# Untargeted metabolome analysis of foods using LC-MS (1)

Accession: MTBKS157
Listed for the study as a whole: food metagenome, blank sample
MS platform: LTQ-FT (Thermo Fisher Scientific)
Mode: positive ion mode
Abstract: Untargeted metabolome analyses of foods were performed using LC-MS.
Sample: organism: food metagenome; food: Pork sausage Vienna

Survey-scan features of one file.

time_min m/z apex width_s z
14.73 649.218 3.2e4 292 1
14.73 846.308 2.3e4 58 1
14.73 853.269 1.5e4 50 -
14.77 668.232 1.8e4 26 -
14.90 927.259 2.3e4 78 -
15.07 830.285 4.0e4 46 -
15.30 1013.316 5.3e4 100 -
15.30 811.271 1.5e4 106 1
15.69 1008.361 1.6e4 67 -
15.73 1089.311 1.5e4 65 1
15.90 1014.320 2.4e4 100 -
15.94 973.324 1.7e4 111 1
16.78 1154.390 1.9e4 120 1
16.89 1153.386 3.8e4 124 -
16.93 1175.368 1.9e4 111 -
17.97 1315.438 1.7e4 80 -
18.75 204.122 2.1e4 7 -
18.75 371.036 2.1e4 7 -
18.75 496.107 1.5e4 7 -
18.78 1015.276 7.2e4 7 1
18.78 204.122 5.0e4 8 -
18.78 1045.148 3.3e4 7 -
18.78 712.113 2.1e4 7 -
18.81 204.123 7.5e4 6 -
18.81 650.207 3.0e4 5 -
18.81 974.312 2.6e4 8 -
18.81 812.259 2.6e4 8 -
18.84 479.161 5.5e4 9 1
18.86 562.950 9.1e4 14 -
18.86 964.821 9.1e4 15 -
18.86 962.240 9.0e4 14 -
18.86 750.201 8.3e4 12 -
18.86 803.267 8.0e4 9 1
18.86 967.416 7.5e4 15 -
18.86 385.128 7.5e4 4 -
18.86 612.644 7.0e4 15 -
18.86 516.971 7.0e4 12 -
18.86 1124.107 6.8e4 12 -
18.86 1120.605 6.3e4 12 -
18.86 245.150 5.8e4 6 -
